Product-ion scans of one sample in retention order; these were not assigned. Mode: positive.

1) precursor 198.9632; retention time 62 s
96.935=24
100.936=28
120.950=55
121.023=6
122.952=44
134.942=34
138.952=76
140.956=27
144.121=15
153.968=47
156.961=55
157.960=35
158.972=51
169.080=31
174.972=100
176.127=25
176.977=32
180.948=28

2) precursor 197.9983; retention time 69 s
115.936=23
116.978=19
117.925=28
120.950=28
121.095=18
122.944=27
134.947=27
138.958=35
140.951=27
140.958=19
144.930=20
146.969=19
154.958=22
154.983=26
156.959=100
158.980=31
166.893=23
168.962=18
174.976=28
176.966=13
177.984=19
182.105=18

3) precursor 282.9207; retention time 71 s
97.061=76
156.032=45
170.078=71
184.108=83
206.905=88
215.098=52
218.909=60
222.944=74
228.918=64
231.155=55
231.940=98
245.936=100
247.885=34
266.175=45
269.919=69
272.893=62

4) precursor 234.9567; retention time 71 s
122.098=31
136.920=63
145.923=39
148.021=45
149.124=51
156.194=47
157.108=44
166.955=41
178.933=31
181.919=33
192.961=41
193.989=39
194.949=37
198.928=37
200.925=33
200.950=38
210.944=44
213.920=47
214.952=56
216.938=52
230.925=45
234.958=100

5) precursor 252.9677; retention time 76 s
122.971=29
132.942=16
142.067=28
173.006=18
176.936=24
179.914=18
180.981=29
184.124=23
198.924=24
199.924=18
200.907=25
200.925=39
213.998=9
216.939=36
218.941=29
219.935=21
226.890=14
228.930=25
232.228=14
234.953=100
235.158=16
236.949=19

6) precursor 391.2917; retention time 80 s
149.024=100
191.054=44
203.052=49
224.862=32
262.870=61
282.876=30
284.878=28
291.324=24
301.311=53
329.858=33
335.255=22
342.915=26
343.180=33
364.264=35
389.162=33

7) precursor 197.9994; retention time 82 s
106.986=30
113.941=27
116.935=32
120.950=13
121.951=13
126.848=31
128.021=36
134.946=40
138.952=57
154.982=31
156.960=100
157.001=31
165.006=9
170.967=39
174.979=27
176.958=26
178.981=16
182.898=27
192.987=35

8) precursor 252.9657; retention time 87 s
112.922=35
115.004=34
120.951=32
122.059=36
123.044=45
130.003=17
133.064=28
145.065=50
157.098=28
165.902=25
174.983=35
180.918=34
198.926=100
200.926=40
207.894=29
216.930=69
217.939=27
234.868=27
234.949=99
235.942=40
236.947=19
237.775=22

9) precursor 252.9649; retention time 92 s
101.950=20
119.935=22
138.960=20
146.952=23
165.902=23
167.913=23
168.972=24
175.146=19
176.891=22
179.042=22
180.933=19
184.965=20
198.918=40
198.938=48
199.913=44
200.928=22
212.835=20
216.943=28
220.913=21
221.070=19
230.931=28
234.953=100

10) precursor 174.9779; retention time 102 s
91.053=40
106.993=32
116.930=43
120.944=47
122.951=65
128.050=24
133.977=38
138.946=57
138.964=18
139.952=38
140.962=70
142.977=39
144.050=18
156.962=100
157.973=23
158.968=32
165.979=37

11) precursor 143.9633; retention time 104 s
101.952=100
104.007=71
117.072=82
125.955=73
127.056=71
130.988=53

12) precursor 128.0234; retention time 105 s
99.988=51
116.933=100

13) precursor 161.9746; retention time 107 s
99.971=25
100.960=20
102.935=20
115.056=20
116.048=23
117.073=27
118.077=20
130.933=25
133.984=25
135.996=26
142.062=16
143.074=20
144.081=100
145.081=22
154.983=35
160.095=13

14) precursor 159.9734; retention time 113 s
85.106=32
97.973=35
101.952=33
104.958=35
106.995=64
110.009=34
115.052=48
116.976=34
117.068=100
118.950=48
122.953=40
124.032=47
125.003=37
126.964=40
127.052=48
130.949=47
134.974=53
142.065=34
143.073=79
143.120=32
144.081=51
158.118=45

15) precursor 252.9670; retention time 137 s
120.995=30
140.921=28
150.963=18
160.986=30
167.089=27
168.037=35
176.974=29
180.901=19
182.946=34
183.849=21
198.927=59
199.916=23
200.948=37
201.038=27
216.937=100
217.939=19
218.933=27
232.956=25
234.952=85
236.956=30
245.821=24
252.965=26

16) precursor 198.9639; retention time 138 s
88.006=27
96.945=30
105.067=34
110.001=33
116.937=61
120.948=44
122.948=49
124.004=31
134.940=26
136.940=31
138.948=67
138.966=73
139.068=52
156.959=100
156.962=32
157.961=38
158.960=42
169.073=33
170.960=30
172.967=37
174.971=93
176.963=31

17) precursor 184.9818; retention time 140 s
97.957=48
98.010=10
100.960=39
104.959=40
115.973=50
116.974=47
120.955=44
122.962=25
126.971=40
128.960=45
130.951=44
131.951=52
133.981=100
138.963=69
140.966=40
143.973=53
148.965=49
156.974=36
158.965=39
158.983=28

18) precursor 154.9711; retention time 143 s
88.953=48
94.894=28
97.961=13
98.974=37
106.960=57
108.010=24
110.062=37
115.967=93
116.930=35
117.930=43
124.934=60
124.977=100
133.979=97
134.943=45
138.948=43
140.949=15
142.989=70
152.926=29

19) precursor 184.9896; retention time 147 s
100.951=32
106.963=41
114.955=45
116.948=33
116.967=38
116.979=64
117.951=45
118.965=93
120.954=100
121.953=31
124.971=59
126.964=50
128.968=95
130.972=47
131.944=44
131.969=44
132.952=32
133.979=43
134.939=34
134.958=43
139.966=35
174.967=35

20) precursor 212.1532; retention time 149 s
97.953=11
113.937=34
115.969=63
122.085=32
122.962=29
124.974=100
133.977=44
136.931=27
139.021=37
143.086=26
143.942=41
150.968=21
162.916=40
172.917=36

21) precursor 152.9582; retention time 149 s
110.974=54
116.931=95
134.944=100
136.933=11
136.972=47

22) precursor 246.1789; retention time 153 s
87.938=54
107.088=43
125.937=13
140.914=39
140.961=48
143.971=42
157.019=29
160.900=38
165.974=20
172.034=59
173.902=32
175.937=39
176.934=32
179.925=41
182.941=34
192.954=90
194.908=19
195.910=42
203.918=100
212.934=49
215.969=43
234.950=35

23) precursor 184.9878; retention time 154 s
88.958=32
94.988=29
97.955=36
98.889=27
98.960=31
101.952=30
106.963=39
115.967=34
118.974=32
120.947=30
124.977=98
126.965=51
133.977=100
138.958=27
141.982=33
142.951=28
156.974=35
157.099=34
158.975=31
165.050=31
166.965=36
174.978=28

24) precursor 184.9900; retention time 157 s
64.923=45
97.963=47
98.958=47
100.932=41
104.954=79
104.971=35
113.963=38
121.953=54
124.969=41
126.969=33
130.953=41
132.968=36
133.979=100
134.942=72
138.967=31
142.982=39
145.955=38
146.962=46
156.971=42
157.960=42
158.960=42
160.948=31

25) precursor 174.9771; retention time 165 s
115.969=26
116.931=29
116.974=34
118.924=24
120.934=34
120.955=30
121.955=22
122.946=24
124.970=38
125.964=18
127.054=21
138.951=69
139.950=34
140.961=34
141.953=34
145.955=35
148.964=25
151.009=26
156.961=100
157.955=25
164.978=38
167.972=17

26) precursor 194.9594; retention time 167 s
81.061=30
95.960=41
116.932=30
119.084=36
137.946=29
138.951=27
138.969=23
139.954=27
140.964=17
152.950=30
154.050=21
154.980=20
156.960=100
168.923=24
174.975=34
180.064=26

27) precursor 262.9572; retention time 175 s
102.974=39
105.071=44
134.012=51
136.917=31
151.903=38
153.931=48
154.933=27
170.962=34
182.930=12
185.903=58
186.920=50
198.931=47
216.940=90
224.904=40
228.852=38
232.960=31
234.948=69
241.887=42
244.942=100
246.902=48
252.962=57
259.907=41

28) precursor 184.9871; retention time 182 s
97.953=36
97.968=39
98.948=39
98.964=50
100.959=81
116.927=39
116.974=100
118.935=39
120.943=65
121.951=32
126.971=38
128.059=36
128.970=33
130.950=36
138.920=41
138.967=36
150.951=44
156.960=47
158.974=43
165.971=40
172.964=41
176.992=42

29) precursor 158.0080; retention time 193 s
88.950=46
89.050=28
97.063=42
106.962=100
116.932=91
116.970=42
117.955=11
120.935=39
124.956=30
124.976=59
129.059=35
129.933=28
132.081=36
133.959=20
133.977=48
134.942=36
135.101=9
138.957=34
142.977=34
152.952=38

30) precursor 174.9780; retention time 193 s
115.964=42
116.933=29
120.955=31
124.074=39
126.969=43
133.975=39
134.939=28
136.944=40
138.952=100
139.948=30
156.962=96

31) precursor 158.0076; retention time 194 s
78.979=34
88.947=31
97.957=44
106.993=50
115.962=50
116.932=70
117.962=44
118.919=30
124.972=100
133.977=52
134.943=27
134.972=36
142.138=9
143.075=33
143.985=32
152.954=32

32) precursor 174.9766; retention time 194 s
105.114=22
116.978=22
118.939=30
120.957=40
121.080=28
122.960=17
124.972=32
136.975=36
138.950=100
138.976=25
139.122=16
140.959=17
142.989=37
148.942=27
156.967=81
157.965=22
158.168=36
158.970=25
166.952=25

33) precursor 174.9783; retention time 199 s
100.952=25
106.964=47
106.992=50
113.963=30
116.931=34
116.974=47
120.948=33
122.951=41
122.971=34
133.975=79
134.944=41
138.833=53
138.947=100
139.947=24
140.956=34
141.058=24
156.960=63
158.957=39
167.034=28

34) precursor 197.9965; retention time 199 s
94.956=22
100.942=29
106.995=35
116.980=25
120.953=25
121.953=30
122.951=31
130.030=43
138.952=83
139.953=33
140.960=38
143.949=27
148.983=22
156.964=100
157.959=31
158.970=24
166.952=53
166.970=33
174.971=45
175.966=62
176.984=33
195.912=32

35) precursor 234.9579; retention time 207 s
103.056=75
116.963=100
138.964=89
147.049=71
150.982=64
154.023=64
158.925=73
168.977=93
171.095=89
177.912=51
182.916=95
184.197=76
195.996=45
198.932=80
205.048=71
206.988=65
216.958=67

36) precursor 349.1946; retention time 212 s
93.086=91
186.049=96
194.860=78
217.139=83
218.103=65
220.212=67
220.874=70
224.951=96
239.092=78
240.924=83
242.877=70
244.857=61
261.008=74
261.841=100
264.900=72
268.906=91
276.912=70
292.922=91
304.890=70
305.244=87
314.864=76
342.885=67

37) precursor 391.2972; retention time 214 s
149.023=91
166.084=74
236.735=39
236.870=81
258.007=54
271.990=19
274.889=72
275.120=69
283.000=46
285.836=70
289.871=100
308.868=100
315.857=35
317.873=67
325.171=70
333.246=54
334.916=81
337.913=94
342.889=63
344.235=46
359.266=46
368.045=31

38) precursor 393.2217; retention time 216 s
120.079=41
127.031=39
135.120=40
142.998=50
149.024=100
154.942=47
160.113=38
182.927=40
200.141=41
233.080=44
241.969=45
257.058=46
277.867=34
309.161=55
316.852=35
336.874=36
347.863=43
350.850=43
352.881=40
354.898=43
359.153=40
366.881=41

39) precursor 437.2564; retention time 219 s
156.082=84
188.064=98
228.073=82
229.099=73
268.877=67
269.043=88
295.907=88
296.366=100
301.881=84
323.383=98
325.850=82
327.249=67
329.793=73
332.861=78
338.367=73
341.236=67
351.123=86
356.909=82
373.945=78
376.830=61
400.802=51
419.830=47

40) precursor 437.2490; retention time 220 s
221.902=63
257.113=75
270.918=56
272.092=58
304.848=71
311.325=98
314.388=78
321.125=53
323.340=100
328.673=100
331.860=44
333.047=78
337.804=68
344.901=53
345.899=92
351.273=49
369.372=73
384.363=75
394.397=53
412.805=71
417.847=61
433.985=70

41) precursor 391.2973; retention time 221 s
119.963=23
149.020=100
153.850=5
174.060=20
222.876=23
252.902=41
275.946=19
290.984=34
305.179=18
314.067=7
319.184=11
320.840=42
333.883=36
342.871=41
345.233=38
350.836=36
351.362=40
364.860=13
372.899=22

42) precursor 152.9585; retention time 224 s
106.993=32
116.932=100
134.944=31
142.981=40

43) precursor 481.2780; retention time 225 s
149.132=65
164.916=86
227.190=80
291.103=69
327.973=100
336.816=41
348.826=47
366.874=47
372.142=65
372.419=73
380.443=59
392.872=80
394.203=78
412.404=73
417.928=76
428.022=67

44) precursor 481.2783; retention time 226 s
128.090=96
166.916=60
262.109=75
268.959=63
285.006=61
292.810=100
297.326=88
314.857=79
315.140=63
316.877=67
326.087=75
346.873=93
367.217=75
368.320=96
376.853=81
383.465=75
386.821=74
387.361=84
395.401=75
405.842=89
421.888=68
437.208=70

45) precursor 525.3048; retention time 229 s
135.050=68
239.083=49
301.079=55
317.029=68
321.110=47
352.945=67
378.291=64
379.248=47
382.869=72
390.422=49
395.001=47
397.358=44
404.060=64
409.338=77
418.220=51
430.892=48
447.147=59
448.305=57
451.788=55
463.827=60
475.321=100
508.795=63

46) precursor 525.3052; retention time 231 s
113.036=46
118.973=10
234.105=22
304.264=56
324.920=58
341.052=54
347.147=58
352.392=61
357.894=85
363.914=63
376.119=46
376.412=73
394.811=86
396.878=78
414.294=41
428.499=66
446.958=56
451.805=47
460.007=56
464.809=86
472.487=100
522.070=22

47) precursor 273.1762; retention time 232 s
127.888=25
147.974=39
148.983=22
150.130=25
160.033=29
164.978=28
184.941=38
190.888=28
195.926=31
196.916=31
198.934=100
201.083=21
203.006=23
210.923=18
212.972=31
213.190=22
216.908=28
216.942=28
234.953=71
249.897=32
261.909=38
262.918=27

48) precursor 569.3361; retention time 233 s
175.117=66
276.105=76
300.113=61
304.129=87
305.853=55
310.928=53
330.212=82
346.896=58
353.009=48
354.439=66
392.356=52
404.340=85
404.901=50
407.910=52
416.322=76
421.794=60
446.828=65
465.974=100
467.823=77
492.850=56
525.250=77
567.286=60

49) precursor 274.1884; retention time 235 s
86.119=20
94.910=25
100.986=21
134.940=22
151.122=26
160.083=23
170.099=19
170.962=20
175.955=23
184.109=48
185.118=100
186.124=34
193.186=26
196.113=20
198.123=21
206.970=26
208.908=31
214.126=27
226.120=20
234.950=33
240.887=19
271.914=20

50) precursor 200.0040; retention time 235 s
95.044=24
104.008=25
107.086=26
112.932=23
113.965=12
120.954=35
138.963=100
140.907=9
140.956=30
140.975=20
156.962=28
158.971=47
174.976=27
176.878=29
176.979=32
190.916=12

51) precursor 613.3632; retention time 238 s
168.068=63
209.092=42
213.080=55
221.103=100
260.084=55
261.131=45
335.226=46
378.866=37
388.397=69
393.840=23
393.919=24
395.157=15
412.886=46
418.849=14
432.465=82
484.400=63
492.754=39
506.953=15
516.765=24
527.823=52
530.978=35
603.769=56

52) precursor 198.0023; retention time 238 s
98.962=25
106.950=43
106.990=34
116.931=28
120.958=37
129.068=28
134.942=26
138.954=30
139.152=7
140.953=34
156.962=58
157.968=30
158.971=59
159.040=7
162.934=29
169.013=24
169.104=31
174.973=100
176.963=30
194.905=24

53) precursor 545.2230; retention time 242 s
183.102=33
205.122=31
211.968=41
229.156=36
250.118=42
277.131=42
321.125=100
322.141=29
325.172=38
338.145=62
338.759=29
339.164=44
358.920=32
366.101=32
374.866=31
377.962=30
387.110=41
388.808=45
411.358=32
447.830=47
457.195=34
488.824=41

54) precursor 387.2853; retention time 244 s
111.081=14
178.122=14
183.781=12
185.141=13
196.126=15
202.998=16
205.131=100
206.131=42
207.127=17
223.149=12
239.099=16
245.973=12
270.197=14
273.143=13
280.888=18
299.906=17
314.843=13
327.217=12
330.114=14
337.887=14
344.383=17
353.353=14

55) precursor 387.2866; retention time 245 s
149.024=5
154.121=5
171.097=6
178.121=16
179.125=7
194.857=6
196.133=6
197.134=6
205.131=100
206.130=19
207.103=6
242.952=6
248.144=6
253.899=10
268.182=7
277.139=6
279.162=5
308.196=5
309.841=7
311.289=5
343.117=6
347.889=10

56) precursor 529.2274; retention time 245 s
88.076=8
136.074=27
149.822=8
191.083=8
248.105=13
265.138=8
277.134=11
292.142=14
306.138=8
321.123=100
322.125=24
331.124=7
332.106=8
338.148=41
339.152=19
351.656=8
385.447=8
395.181=10
438.179=8
484.189=21
495.148=11
501.211=15

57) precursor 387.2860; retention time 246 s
178.119=34
179.124=7
205.130=100
206.132=10

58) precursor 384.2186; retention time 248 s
156.142=17
183.081=18
185.079=18
203.134=18
205.130=100
206.132=20
258.071=19
282.150=17
282.873=16
311.044=20
313.164=16
314.900=24
319.188=16
329.060=16
330.961=18
336.879=17
340.891=16
346.899=18
347.905=21
359.874=16
378.892=21
381.690=21

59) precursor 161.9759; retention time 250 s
101.956=28
105.070=38
107.072=78
117.955=20
121.970=25
122.097=100
136.003=29
136.065=14
137.161=4
142.014=28
142.083=26
146.971=25
147.039=7

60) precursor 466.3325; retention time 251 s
107.086=52
158.078=47
185.125=48
209.144=46
239.187=50
251.180=52
263.099=46
284.170=48
295.124=52
295.209=52
304.001=47
319.235=100
320.259=52
330.407=47
334.923=55
337.246=76
345.008=66
365.115=53
385.448=48
393.915=54
413.294=65
439.333=54

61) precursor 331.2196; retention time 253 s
135.004=17
150.088=59
174.912=58
194.944=41
200.854=53
203.918=64
215.892=100
228.133=62
260.921=77
271.147=48
281.913=20
293.887=11
307.900=74
309.817=35
329.229=62

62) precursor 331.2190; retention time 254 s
138.912=48
158.097=72
160.872=64
164.921=75
170.068=56
172.943=87
216.887=84
224.900=100
243.855=87
269.942=20
271.730=59
288.866=44
299.899=79
329.200=64
329.294=46

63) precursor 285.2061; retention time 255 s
126.939=24
181.088=21
184.116=28
185.120=58
186.123=28
187.889=22
190.042=20
190.949=23
198.129=30
206.001=26
212.140=51
212.919=23
216.943=22
226.156=21
238.115=23
240.172=100
240.205=30
241.183=55
242.949=21
246.002=24
250.943=23
251.915=23

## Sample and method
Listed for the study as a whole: Acropora, Porites
MS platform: maXis
Run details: material: coral or algae tissue disc; method: maXis qTOF positive mode; setting: Flint island; extract: 70% methanol; transect sample: C
Project: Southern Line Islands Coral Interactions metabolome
